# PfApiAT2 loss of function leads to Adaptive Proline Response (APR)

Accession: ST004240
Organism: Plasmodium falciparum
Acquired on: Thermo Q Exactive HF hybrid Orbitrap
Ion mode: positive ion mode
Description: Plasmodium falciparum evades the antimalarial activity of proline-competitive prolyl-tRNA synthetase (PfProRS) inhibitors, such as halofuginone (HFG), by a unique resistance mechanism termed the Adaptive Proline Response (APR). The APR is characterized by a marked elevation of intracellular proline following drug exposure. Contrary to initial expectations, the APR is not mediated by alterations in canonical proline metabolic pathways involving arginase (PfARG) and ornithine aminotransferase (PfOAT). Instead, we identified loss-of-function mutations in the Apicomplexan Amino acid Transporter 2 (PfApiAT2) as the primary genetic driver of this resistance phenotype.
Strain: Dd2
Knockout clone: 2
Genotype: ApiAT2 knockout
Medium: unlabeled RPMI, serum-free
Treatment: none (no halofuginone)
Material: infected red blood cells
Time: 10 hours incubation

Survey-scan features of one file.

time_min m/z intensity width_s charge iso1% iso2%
5.65 334.302 2.1e6 5 - - -
5.65 124.087 1.4e6 4 - - -
5.65 334.289 1.2e6 4 - - -
5.65 702.505 7.2e5 3 - - -
5.65 344.227 5.7e5 8 1 21 -
5.65 700.489 4.3e5 3 1 44 -
5.65 599.318 2.4e5 3 - - -
5.65 688.489 1.6e6 3 1 37 -
5.65 339.288 1.4e6 3 1 33 -
5.66 124.087 1.8e6 1 - - -
5.66 686.474 1.0e6 2 1 43 -
5.66 141.958 4.7e5 4 - - -
5.66 98.512 3.7e5 1 - - -
5.66 627.533 2.8e5 5 - - -
5.67 74.096 2.2e6 3 - - -
5.67 732.515 3.7e5 3 1 45 -
5.67 768.551 2.8e5 3 1 74 -
5.68 616.175 1.6e6 6 1 37 9
5.68 662.474 5.0e5 2 1 49 -
5.68 730.499 2.8e5 3 1 40 -
5.69 754.535 4.0e5 3 1 54 -
5.69 664.490 2.9e5 2 1 34 -
5.69 108.081 9.7e5 7 - - -
5.69 187.218 5.2e5 2 - - -
5.69 384.114 5.1e5 5 - - -
5.69 678.175 3.3e5 6 - - -
5.69 782.495 3.1e5 4 - - -
5.69 780.552 3.0e5 2 1 54 -
5.69 186.212 1.4e6 4 - - -
5.69 114.092 3.9e5 38 - - -
5.69 337.273 3.6e5 3 - - -
5.69 362.341 3.6e5 4 1 31 -
5.70 186.208 3.3e5 2 - - -
5.71 784.510 1.2e6 6 1 39 -
5.71 330.300 6.9e5 7 - - -
5.71 186.210 5.2e5 5 - - -
5.71 306.306 4.2e5 3 - - -
5.71 756.550 3.6e5 3 - - -
5.71 124.087 2.2e6 7 - - -
5.71 758.566 4.4e5 3 1 48 -
5.71 329.324 2.5e5 5 - - -
5.71 186.204 2.5e5 5 - - -
5.73 786.526 2.3e6 5 1 53 -
5.73 328.320 1.9e6 4 - - -
5.73 348.289 1.5e6 11 1 27 -
5.73 314.305 1.4e6 5 1 18 -
5.73 244.263 8.3e5 12 - - -
5.73 583.323 8.2e5 3 1 41 -
5.73 187.218 7.6e5 2 1 24 -
5.73 760.582 5.8e5 4 1 54 -
5.73 571.930 5.2e5 3 - - -
5.73 603.534 4.0e5 4 1 43 -
5.73 149.023 3.6e5 18 - - -
5.73 734.531 3.4e5 6 - - -
5.73 249.184 3.0e5 4 - - -
5.73 341.304 2.8e5 2 - - -
5.73 348.325 2.7e5 5 - - -
5.73 736.546 2.5e5 3 1 48 -
5.73 326.305 4.3e5 5 - - -
5.73 186.512 3.3e5 3 - - -
5.73 601.334 2.7e5 3 - - -
5.73 335.008 2.4e5 2 - - -
5.74 185.934 3.6e5 7 - - -
5.74 333.618 2.6e5 3 - - -
5.74 732.552 2.6e6 3 1 42 12
5.74 571.428 7.2e5 3 1 27 -
5.74 83.576 6.5e5 4 - - -
5.74 314.341 4.5e5 5 - - -
5.74 299.350 2.5e5 5 - - -
5.74 762.525 1.0e6 5 - - -
5.74 731.540 3.5e5 3 - - -
5.75 187.218 7.4e5 2 - - -
5.76 730.537 6.8e5 3 - - -
5.76 760.510 6.6e5 5 1 51 -
5.76 256.299 3.8e5 9 - - -
5.76 302.296 3.1e5 6 - - -
5.76 214.100 2.7e5 5 - - -
5.76 298.346 1.1e6 5 - - -
5.76 760.404 3.8e5 2 - - -
5.76 186.240 2.5e5 8 - - -
5.76 581.307 2.4e5 3 - - -
5.77 763.529 4.8e5 5 - - -
5.77 386.398 2.7e5 6 - - -
5.79 407.412 1.7e6 5 1 29 27
5.79 187.218 9.3e5 2 - - -
5.79 626.367 5.6e5 4 1 45 -
5.79 621.415 3.7e5 8 1 45 -
5.79 284.318 3.3e5 9 - - -
5.79 615.178 1.9e6 4 - - -
5.79 350.305 6.0e5 12 1 32 -
5.79 86.096 4.2e5 9 - - -
5.79 244.079 3.9e5 8 - - -
5.79 555.292 3.8e5 4 1 35 -
5.79 369.083 2.7e5 8 - - -
5.79 146.081 2.6e5 11 - - -
5.79 557.412 2.4e5 3 2 66 -
5.82 286.310 7.4e5 5 - - -
5.82 141.958 4.6e5 4 - - -
5.82 588.508 2.6e5 3 - - -
5.82 270.315 1.9e6 4 1 21 -
5.82 187.218 8.0e5 1 - - -
5.82 666.362 2.4e5 4 1 54 -
5.83 340.393 1.1e6 4 1 25 -
5.83 108.081 1.1e6 9 - - -
5.83 228.268 2.6e6 5 1 19 -
5.83 326.377 8.0e5 3 1 28 -
5.85 131.162 2.0e6 4 - - -
5.85 636.422 2.5e5 3 1 38 -
5.85 217.107 2.8e5 50 - - -
5.86 593.441 6.6e5 3 1 25 -
5.86 338.341 3.9e5 1 - - -
5.86 214.100 3.0e5 6 - - -
5.87 331.339 1.2e6 4 - - -
5.87 312.362 8.8e5 4 1 23 -
5.87 593.943 4.5e5 3 2 36 -
5.87 272.294 2.5e5 11 - - -
5.87 108.081 9.2e5 2 - - -
5.88 146.980 1.6e6 2 - - -
5.88 259.282 1.1e6 13 - - -
5.89 103.956 3.9e5 3 - - -
5.90 182.985 2.0e6 1 - - -
5.90 108.081 9.5e5 15 - - -
5.90 118.065 9.4e5 44 - - -
5.90 184.986 7.6e5 1 - - -
5.90 143.959 5.9e5 2 - - -
5.90 298.346 4.7e5 4 1 23 -
5.90 284.314 4.0e5 13 - - -
5.90 214.079 3.6e5 7 - - -
5.90 284.345 3.6e5 11 - - -
5.90 186.981 2.9e5 4 - - -
5.91 430.388 1.6e6 4 1 26 -
5.91 286.337 1.2e6 13 - - -
5.91 388.253 1.1e6 5 - - -
5.91 198.128 7.3e5 4 - - -
5.91 186.233 7.2e5 8 - - -
5.91 185.934 4.9e5 4 - - -
5.91 608.391 4.7e5 3 1 45 -
5.91 201.240 4.4e5 4 - - -
5.91 186.512 4.3e5 4 - - -
5.91 400.378 2.6e5 4 - - -
5.91 289.263 9.3e5 4 1 23 -
5.91 621.415 3.1e5 9 - - -
5.91 393.209 4.5e5 4 1 18 -
5.92 616.175 1.8e6 1 1 51 -
5.92 338.341 5.5e5 2 - - -
5.92 403.397 4.8e5 4 - - -
5.92 83.060 3.5e5 14 - - -
5.92 228.196 2.5e5 2 - - -
5.92 410.412 2.4e5 4 - - -
5.93 121.966 1.2e6 6 - - -
5.93 428.372 3.2e5 4 1 39 -
5.93 141.958 1.5e6 2 - - -
5.93 182.985 1.4e6 2 - - -
5.93 402.393 1.3e6 4 - - -
5.93 103.956 1.1e6 6 - - -
5.93 159.969 4.9e5 2 - - -
5.93 98.512 2.6e5 4 - - -
5.93 579.927 2.5e5 2 - - -
5.94 407.412 2.0e6 5 1 31 35
5.94 187.218 9.8e5 6 1 17 -
5.94 123.964 5.0e5 7 - - -
5.94 353.935 4.0e5 6 - - -
5.94 107.070 3.9e5 27 - - -
5.95 86.096 3.9e5 5 - - -
5.95 131.930 2.8e5 2 - - -
5.95 223.988 2.6e5 3 - - -
5.95 105.954 4.8e5 6 - - -
5.95 368.351 4.1e5 2 - - -
5.95 172.956 3.9e5 1 - - -
5.95 579.425 2.6e5 5 - - -
5.95 402.357 1.1e6 4 1 32 -
5.95 233.914 2.4e5 5 - - -
5.96 131.162 2.6e6 7 - - -
5.97 112.051 1.3e6 2 - - -
5.97 558.318 5.8e5 3 - - -
5.97 186.208 5.0e5 8 - - -
5.97 412.983 3.0e5 7 - - -
5.98 284.347 3.7e5 4 - - -
5.98 372.346 2.7e5 4 - - -
5.99 616.175 1.2e6 1 1 40 -
5.99 266.074 7.1e5 4 1 12 -
5.99 746.568 6.6e5 2 1 38 -
5.99 367.237 3.3e5 4 1 27 -
5.99 374.362 2.8e5 4 - - -
5.99 554.286 2.4e5 3 1 28 -
5.99 342.336 2.5e5 3 - - -
6.00 217.154 5.8e5 5 - - -
6.00 615.454 5.6e5 3 2 72 -
6.00 556.302 2.5e5 4 - - -
6.01 112.051 2.0e6 2 1 6 -
6.01 303.140 1.0e6 5 1 13 -
6.01 244.092 9.7e5 5 1 14 -
6.01 187.218 5.3e5 1 - - -
6.01 634.393 2.4e5 3 1 56 -
6.01 530.287 1.4e6 3 1 26 -
6.01 215.088 2.8e5 60 - - -
6.02 256.299 1.1e6 4 1 21 -
6.02 274.273 7.4e5 5 1 20 -
6.02 130.153 5.8e5 5 - - -
6.03 187.218 5.4e5 2 - - -
6.03 200.201 4.5e5 25 - - -
6.03 508.302 3.4e5 2 1 28 -
6.05 214.079 3.1e5 10 - - -
6.06 130.154 1.2e6 2 - - -
6.06 186.213 9.3e5 3 - - -
6.06 244.103 4.3e5 4 - - -
6.06 217.088 2.9e5 48 - - -
6.06 130.153 2.8e5 13 - - -
6.06 131.156 5.7e5 6 1 11 -
6.06 353.221 4.5e5 4 - - -
6.06 509.291 4.4e5 4 1 18 -
6.07 131.165 5.3e5 5 - - -
6.07 182.190 4.4e5 6 1 16 -
6.07 132.165 4.8e5 6 - - -
6.08 157.170 4.5e5 4 - - -
6.08 601.438 3.4e5 3 - - -
6.09 230.140 2.2e6 26 - - -
6.09 112.051 2.0e6 1 - - -
6.09 163.133 1.5e6 37 - - -
6.09 203.139 1.2e6 5 1 13 -
6.09 186.213 1.0e6 6 - - -
6.09 298.310 1.0e6 20 1 23 -
6.09 186.214 9.1e5 8 - - -
6.09 147.076 8.1e5 5 - - -
6.09 245.185 7.9e5 4 - - -
6.09 295.287 7.1e5 2 - - -
6.09 187.218 5.7e5 5 - - -
6.09 218.211 3.7e5 11 - - -
6.09 565.353 3.5e5 5 1 31 -
6.09 365.105 3.3e5 7 - - -
6.09 229.266 2.6e5 3 - - -
6.11 231.143 3.4e5 9 - - -
6.12 287.146 2.4e6 5 1 11 -
6.12 228.098 7.6e5 5 - - -
6.12 455.188 6.1e5 2 1 19 -
6.12 637.467 4.8e5 2 2 69 -
6.12 250.079 3.5e5 4 - - -
6.13 103.956 6.2e5 3 - - -
6.13 123.964 4.7e5 6 - - -
6.13 266.211 2.9e5 4 - - -
6.13 353.935 2.6e5 6 - - -
6.14 121.966 8.7e5 6 - - -
6.14 87.055 4.2e5 33 - - -
6.15 103.956 7.4e5 1 - - -
6.15 105.954 4.0e5 6 - - -
6.15 187.218 4.0e5 6 - - -
6.15 250.180 2.7e5 4 - - -
6.16 147.076 1.3e6 4 - - -
6.16 80.948 2.5e5 15 - - -
6.16 102.128 9.4e5 14 - - -
6.17 131.162 2.4e6 3 - - -
6.17 103.956 5.4e5 3 - - -
6.17 437.235 2.8e5 4 1 27 -
6.17 187.144 3.7e5 5 - - -
6.18 432.280 9.5e5 5 1 21 -
6.20 218.211 2.9e5 6 - - -
6.22 147.076 1.5e6 3 - - -
6.22 131.162 1.4e6 8 - - -
6.22 186.213 7.6e5 8 - - -
6.22 616.175 5.3e5 1 - - -
6.22 530.324 3.9e5 3 1 33 -
6.22 466.329 3.3e5 3 1 23 -
6.22 186.233 3.0e5 20 - - -
6.22 101.071 1.1e6 19 - - -
6.22 126.022 3.8e5 5 - - -
6.23 186.230 7.8e5 20 - - -
6.24 659.480 4.0e5 4 2 90 -
6.24 272.258 3.1e5 15 - - -
6.24 528.308 2.5e5 3 1 25 -
6.24 146.980 1.4e6 2 - - -
6.24 300.325 3.9e5 22 - - -
6.26 102.128 1.3e6 6 - - -
6.26 147.076 1.2e6 2 - - -
6.26 502.292 9.8e5 3 1 23 -
6.26 282.206 3.4e5 5 1 16 -
6.26 228.232 2.7e5 6 - - -
6.26 616.175 1.2e6 1 1 48 -
6.26 341.352 3.2e5 4 1 24 -
6.28 271.274 3.0e5 4 1 19 -
6.28 480.308 2.9e5 3 1 24 -
6.28 214.079 3.4e5 24 - - -
6.29 147.076 8.7e5 5 - - -
6.29 144.138 3.6e5 27 1 14 -
6.30 102.128 1.5e6 2 - - -
6.30 616.175 1.0e6 1 1 43 -
6.30 186.213 5.9e5 6 - - -
6.31 146.980 9.6e5 1 - - -
6.31 140.143 3.8e5 5 - - -
6.32 187.218 3.1e5 1 - - -
6.32 645.464 2.5e5 2 2 53 -
6.33 482.324 7.2e5 3 1 28 -
6.33 83.060 1.4e6 6 - - -
6.34 163.133 1.6e6 17 - - -
6.34 108.081 1.1e6 10 - - -
6.34 102.128 1.6e6 3 - - -
6.34 83.060 1.4e6 1 - - -
6.35 616.175 1.3e6 1 1 38 -
6.35 101.071 1.1e6 9 - - -
6.36 681.493 3.4e5 4 2 73 -
6.36 313.321 2.6e5 3 1 23 -
6.37 214.100 3.3e5 39 - - -
6.37 242.074 2.7e5 4 1 22 -
6.37 215.089 2.6e5 4 - - -
6.37 146.980 9.2e5 3 - - -
6.37 230.247 3.0e5 6 - - -
6.37 118.065 8.3e5 26 - - -
6.37 146.154 8.0e5 25 - - -
6.38 256.090 1.3e6 3 1 13 -
6.38 108.081 1.1e6 5 - - -
6.38 186.213 6.5e5 11 - - -
6.38 165.113 1.2e6 27 1 11 -
6.38 252.195 9.0e5 4 1 17 -
6.39 102.128 1.7e6 3 - - -
6.39 616.175 1.5e6 1 1 37 -
6.39 118.086 3.2e5 25 - - -
6.39 187.218 3.0e5 6 - - -
6.40 247.166 2.7e5 29 1 21 -
6.41 83.060 1.6e6 4 - - -
6.41 101.071 1.3e6 2 - - -
6.41 454.292 8.5e5 3 1 21 -
6.41 114.092 3.2e5 20 1 11 -
6.41 102.055 2.5e5 3 - - -
6.43 616.175 8.8e5 1 1 46 -
6.43 476.306 6.2e5 5 - - -
6.44 144.982 1.8e6 9 - - -
6.45 282.206 3.2e5 6 1 30 -
6.45 248.200 5.9e5 4 1 20 -
6.45 407.412 2.9e5 1 - - -
6.45 616.175 1.3e6 1 1 41 -
6.45 147.076 7.4e5 6 - - -
6.46 146.980 8.0e5 4 - - -
6.46 181.025 3.9e5 13 - - -
6.46 703.506 2.5e5 3 2 71 -
6.47 270.105 2.3e6 4 1 17 5
6.47 285.289 6.9e5 3 1 20 -
6.47 187.218 2.8e5 3 - - -
6.47 310.035 2.7e5 21 - - -
6.47 385.378 6.9e5 3 1 29 -
6.48 242.247 2.6e5 7 1 22 -
6.48 215.088 2.4e5 54 - - -
6.49 125.107 6.5e5 2 1 11 -
6.49 187.218 2.6e5 2 - - -
6.50 102.128 1.8e6 3 - - -
6.50 83.060 1.7e6 2 - - -
6.50 186.213 5.5e5 7 - - -
6.50 158.154 3.9e5 9 1 12 -
6.50 146.165 5.9e5 14 1 12 -
6.50 83.060 1.4e6 2 - - -
6.50 369.084 6.2e5 20 - - -
6.51 101.071 2.3e6 2 1 5 -
6.51 102.128 1.8e6 2 - - -
6.51 163.133 1.5e6 35 - - -
6.51 125.090 4.3e5 12 - - -
6.51 116.107 3.1e5 15 - - -
6.51 100.112 2.5e5 4 - - -
6.52 171.149 8.4e5 6 1 11 -
6.52 156.138 4.7e5 5 - - -
6.53 214.080 3.4e5 39 - - -
6.53 186.215 4.9e5 5 - - -
6.54 170.081 5.9e5 9 - - -
6.54 616.175 4.1e5 1 1 44 -
6.54 407.412 2.6e5 1 - - -
6.54 780.632 2.8e5 3 - - -
6.55 794.603 2.6e6 6 1 52 -
6.55 147.076 8.7e5 6 1 7 -
6.56 792.588 1.4e6 4 1 56 -
6.56 790.573 7.1e5 3 1 42 -
6.56 780.588 4.9e5 3 1 44 -
6.56 164.091 4.6e5 10 - - -
6.57 214.081 3.6e5 12 - - -
6.57 92.732 7.2e5 4 - - -
6.57 89.840 3.8e5 2 - - -
6.57 92.731 2.9e5 5 - - -
6.58 90.177 8.5e5 2 - - -
6.58 89.953 7.5e5 1 - - -
6.59 284.121 7.2e5 4 1 14 -
6.59 93.067 6.8e5 2 - - -
6.59 92.844 3.6e5 4 - - -
6.59 93.066 2.8e5 3 - - -
6.59 90.065 2.4e6 4 - - -
6.59 92.956 1.4e6 3 - - -
6.59 90.064 9.4e5 2 - - -
6.59 92.954 5.7e5 2 - - -
6.59 764.557 3.9e5 4 1 49 -
6.59 90.175 3.9e5 3 - - -
6.60 130.159 2.1e6 3 - - -
6.60 796.618 1.7e6 4 1 46 -
6.60 89.953 1.1e6 2 - - -
6.60 89.618 8.1e5 3 - - -
6.60 93.068 6.8e5 1 - - -
6.60 778.571 4.3e5 3 1 43 -
6.60 89.729 3.7e5 3 - - -
6.60 753.559 3.1e5 3 - - -
6.60 89.616 2.9e5 3 - - -
6.60 797.585 1.2e6 4 - - -
6.61 90.289 4.8e5 3 - - -
6.61 86.949 4.7e5 1 - - -
6.61 114.066 4.7e5 4 - - -
6.62 86.950 1.2e6 3 - - -
6.62 752.556 6.0e5 3 - - -
